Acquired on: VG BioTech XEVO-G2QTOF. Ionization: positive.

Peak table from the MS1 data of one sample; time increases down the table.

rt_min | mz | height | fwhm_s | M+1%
8.97 | 527.188 | 1.5e2 | 2 | -
8.97 | 94.046 | 1.3e2 | 4 | -
8.97 | 99.082 | 1.3e2 | 2 | -
8.98 | 163.044 | 2.1e2 | 2 | -
8.99 | 284.919 | 1.9e2 | 1 | -
8.99 | 190.955 | 1.9e2 | 6 | -
8.99 | 329.251 | 1.3e2 | 1 | -
8.99 | 149.930 | 1.5e2 | 4 | -
8.99 | 140.998 | 1.3e2 | 3 | -
9.00 | 91.504 | 2.9e2 | 2 | -
9.02 | 115.964 | 1.7e2 | 4 | -
9.02 | 182.965 | 1.5e2 | 2 | -
9.03 | 163.040 | 4.2e2 | 3 | -
9.03 | 110.020 | 3.2e2 | 2 | -
9.03 | 90.509 | 4.2e2 | 3 | -
9.03 | 91.507 | 1.3e2 | 1 | -
9.04 | 449.109 | 2.5e2 | 6 | -
9.04 | 147.932 | 2.0e2 | 1 | -
9.04 | 335.193 | 1.7e2 | 2 | -
9.06 | 156.994 | 1.6e2 | 2 | -
9.06 | 280.237 | 1.4e2 | 2 | -
9.06 | 91.504 | 2.4e2 | 3 | -
9.06 | 128.949 | 1.5e2 | 1 | -
9.06 | 284.907 | 1.2e2 | 4 | -
9.06 | 188.959 | 1.9e2 | 2 | -
9.07 | 297.242 | 2.3e2 | 4 | -
9.07 | 176.092 | 1.3e2 | 4 | -
9.07 | 213.187 | 1.4e2 | 2 | -
9.07 | 109.521 | 1.3e2 | 2 | -
9.07 | 91.499 | 1.5e2 | 2 | -
9.08 | 190.960 | 1.6e2 | 7 | -
9.08 | 225.181 | 1.3e2 | 1 | -
9.09 | 285.339 | 1.9e2 | 3 | -
9.09 | 148.062 | 1.5e2 | 2 | -
9.09 | 130.051 | 1.4e2 | 4 | -
9.09 | 165.985 | 1.4e2 | 2 | -
9.09 | 158.967 | 1.3e2 | 2 | -
9.09 | 223.989 | 2.3e2 | 5 | -
9.09 | 279.228 | 2.1e2 | 2 | -
9.11 | 160.984 | 1.9e2 | 1 | -
9.11 | 256.916 | 1.4e2 | 1 | -
9.11 | 131.534 | 1.8e2 | 2 | -
9.11 | 163.038 | 4.5e2 | 11 | 15
9.11 | 182.961 | 2.0e2 | 2 | -
9.11 | 190.958 | 1.9e2 | 2 | -
9.11 | 176.095 | 1.5e2 | 1 | -
9.12 | 141.981 | 2.7e2 | 3 | -
9.12 | 478.284 | 1.5e2 | 2 | -
9.12 | 355.104 | 1.3e2 | 3 | -
9.12 | 449.100 | 2.5e2 | 1 | -
9.12 | 91.502 | 2.1e2 | 3 | -
9.12 | 142.987 | 1.4e2 | 2 | -
9.13 | 284.916 | 2.0e2 | 2 | -
9.13 | 165.985 | 1.5e2 | 2 | -
9.13 | 153.126 | 1.4e2 | 2 | -
9.14 | 353.093 | 1.7e2 | 2 | -
9.14 | 142.991 | 1.5e2 | 2 | -
9.14 | 178.992 | 1.3e2 | 2 | -
9.14 | 154.967 | 1.3e2 | 3 | -
9.14 | 91.505 | 2.6e2 | 3 | -
9.14 | 101.070 | 1.3e2 | 2 | -
9.15 | 112.520 | 3.7e2 | 2 | -
9.15 | 285.332 | 2.3e2 | 1 | -
9.15 | 223.994 | 2.2e2 | 1 | -
9.15 | 139.981 | 1.6e2 | 2 | -
9.15 | 160.092 | 1.5e2 | 1 | -
9.15 | 190.961 | 2.8e2 | 2 | -
9.15 | 188.957 | 2.5e2 | 6 | -
9.15 | 520.357 | 1.6e2 | 3 | -
9.15 | 520.337 | 3.2e2 | 5 | 32
9.15 | 149.933 | 1.4e2 | 3 | -
9.16 | 141.983 | 3.0e2 | 10 | -
9.16 | 176.089 | 1.9e2 | 2 | -
9.16 | 281.243 | 1.6e2 | 2 | -
9.16 | 90.503 | 2.8e2 | 5 | -
9.17 | 165.981 | 1.6e2 | 4 | -
9.17 | 115.964 | 1.3e2 | 4 | -
9.17 | 149.023 | 1.3e2 | 3 | -
9.17 | 281.249 | 2.5e2 | 8 | -
9.17 | 132.531 | 1.2e2 | 3 | -
9.20 | 279.234 | 2.8e2 | 2 | -
9.20 | 147.930 | 2.0e2 | 3 | -
9.20 | 449.108 | 1.8e2 | 5 | -
9.20 | 148.058 | 1.4e2 | 4 | -
9.20 | 160.097 | 2.2e2 | 3 | -
9.21 | 255.235 | 1.7e2 | 2 | -
9.21 | 176.093 | 1.6e2 | 4 | -
9.21 | 140.992 | 2.4e2 | 8 | -
9.21 | 149.931 | 1.7e2 | 4 | -
9.21 | 158.962 | 3.5e2 | 2 | -
9.21 | 90.510 | 3.1e2 | 3 | -
9.21 | 106.087 | 1.6e2 | 6 | -
9.22 | 110.020 | 1.9e2 | 1 | -
9.22 | 176.097 | 2.0e2 | 1 | -
9.22 | 169.976 | 1.3e2 | 2 | -
9.22 | 85.076 | 1.3e2 | 5 | -
9.23 | 147.933 | 2.1e2 | 2 | -
9.23 | 297.243 | 1.7e2 | 1 | -
9.23 | 284.906 | 1.6e2 | 2 | -
9.23 | 335.201 | 1.6e2 | 2 | -
9.24 | 158.960 | 2.8e2 | 2 | -
9.24 | 156.989 | 2.3e2 | 8 | -
9.24 | 153.126 | 2.1e2 | 3 | -
9.24 | 131.531 | 1.9e2 | 5 | -
9.25 | 91.503 | 2.4e2 | 5 | -
9.25 | 99.513 | 1.7e2 | 1 | -
9.25 | 281.255 | 1.6e2 | 3 | -
9.25 | 153.129 | 1.6e2 | 3 | -
9.26 | 165.981 | 1.5e2 | 2 | -
9.26 | 114.016 | 1.3e2 | 1 | -
9.26 | 284.328 | 2.2e2 | 2 | -
9.26 | 355.099 | 1.8e2 | 1 | -
9.27 | 284.910 | 1.5e2 | 2 | -
9.27 | 188.959 | 2.0e2 | 2 | -
9.27 | 190.954 | 1.7e2 | 2 | -
9.27 | 131.534 | 1.7e2 | 2 | -
9.27 | 130.051 | 1.6e2 | 3 | -
9.28 | 182.959 | 1.5e2 | 2 | -
9.28 | 223.989 | 3.0e2 | 3 | -
9.28 | 91.499 | 1.3e2 | 3 | -
9.29 | 148.062 | 1.8e2 | 3 | -
9.29 | 131.531 | 1.6e2 | 3 | -
9.29 | 163.034 | 2.3e2 | 4 | -
9.29 | 478.297 | 2.0e2 | 1 | -
9.30 | 147.929 | 3.1e2 | 1 | -
9.31 | 186.981 | 4.0e2 | 7 | -
9.31 | 297.243 | 2.0e2 | 1 | -
9.31 | 102.035 | 1.3e2 | 1 | -
9.31 | 113.017 | 4.1e2 | 1 | -
9.31 | 449.111 | 2.5e2 | 3 | -
9.31 | 255.231 | 2.3e2 | 6 | -
9.31 | 132.533 | 1.4e2 | 2 | -
9.31 | 227.198 | 1.4e2 | 3 | -
9.32 | 195.991 | 2.0e2 | 2 | -
9.32 | 140.997 | 1.8e2 | 2 | -
9.32 | 279.234 | 2.9e2 | 1 | -
9.32 | 165.979 | 1.5e2 | 1 | -
9.33 | 140.993 | 3.1e2 | 2 | -
9.33 | 132.528 | 1.3e2 | 4 | -
9.33 | 223.985 | 2.3e2 | 4 | -
9.33 | 279.227 | 2.0e2 | 2 | -
9.34 | 149.931 | 2.3e2 | 4 | -
9.34 | 326.374 | 1.8e2 | 2 | -
9.34 | 176.092 | 1.7e2 | 5 | -
9.34 | 241.216 | 1.4e2 | 3 | -
9.35 | 110.020 | 2.7e2 | 2 | -
9.35 | 153.126 | 2.5e2 | 3 | -
9.35 | 160.098 | 1.8e2 | 3 | -
9.35 | 326.385 | 1.8e2 | 5 | -
9.37 | 112.519 | 4.2e2 | 6 | -
9.37 | 91.502 | 2.6e2 | 4 | -
9.37 | 141.000 | 1.8e2 | 2 | -
9.37 | 284.909 | 1.6e2 | 5 | -
9.37 | 188.955 | 1.5e2 | 4 | -
9.37 | 171.147 | 1.4e2 | 3 | -
9.37 | 251.141 | 1.4e2 | 2 | -
9.37 | 256.919 | 1.4e2 | 5 | -
9.37 | 153.130 | 1.3e2 | 2 | -
9.37 | 297.242 | 1.4e2 | 3 | -
9.37 | 267.175 | 1.4e2 | 4 | -
9.37 | 115.962 | 1.3e2 | 4 | -
9.38 | 121.065 | 1.3e2 | 3 | -
9.39 | 131.534 | 2.2e2 | 6 | -
9.39 | 190.960 | 1.7e2 | 2 | -
9.39 | 112.519 | 4.3e2 | 3 | -
9.39 | 158.959 | 2.2e2 | 3 | -
9.40 | 284.329 | 1.3e2 | 2 | -
9.40 | 180.006 | 1.3e2 | 1 | -
9.40 | 141.982 | 3.0e2 | 8 | -
9.40 | 279.231 | 2.4e2 | 2 | -
9.40 | 284.914 | 2.2e2 | 2 | -
9.40 | 178.994 | 1.3e2 | 1 | -
9.41 | 179.032 | 1.3e2 | 1 | -
9.41 | 255.233 | 2.4e2 | 8 | -
9.41 | 188.958 | 2.2e2 | 10 | -
9.41 | 142.988 | 1.6e2 | 6 | -
9.42 | 101.070 | 1.6e2 | 6 | -
9.42 | 326.381 | 1.9e2 | 1 | -
9.42 | 297.243 | 1.7e2 | 3 | -
9.42 | 160.096 | 1.6e2 | 1 | -
9.42 | 153.125 | 1.5e2 | 1 | -
9.42 | 130.049 | 1.4e2 | 1 | -
9.42 | 160.981 | 1.3e2 | 2 | -
9.43 | 113.016 | 3.2e2 | 11 | -
9.43 | 449.113 | 2.7e2 | 3 | -
9.43 | 279.237 | 2.5e2 | 1 | -
9.43 | 243.881 | 1.4e2 | 1 | -
9.43 | 284.911 | 2.1e2 | 2 | -
9.43 | 281.250 | 1.9e2 | 2 | -
9.43 | 158.962 | 2.0e2 | 2 | -
9.43 | 148.060 | 1.4e2 | 4 | -
9.44 | 279.225 | 1.3e2 | 3 | -
9.44 | 297.247 | 1.3e2 | 2 | -
9.45 | 140.994 | 2.6e2 | 5 | -
9.45 | 283.259 | 1.7e2 | 2 | -
9.45 | 112.522 | 1.4e2 | 1 | -
9.45 | 355.104 | 1.6e2 | 3 | -
9.45 | 156.991 | 2.7e2 | 3 | -
9.46 | 110.018 | 2.2e2 | 2 | -
9.46 | 147.928 | 2.2e2 | 3 | -
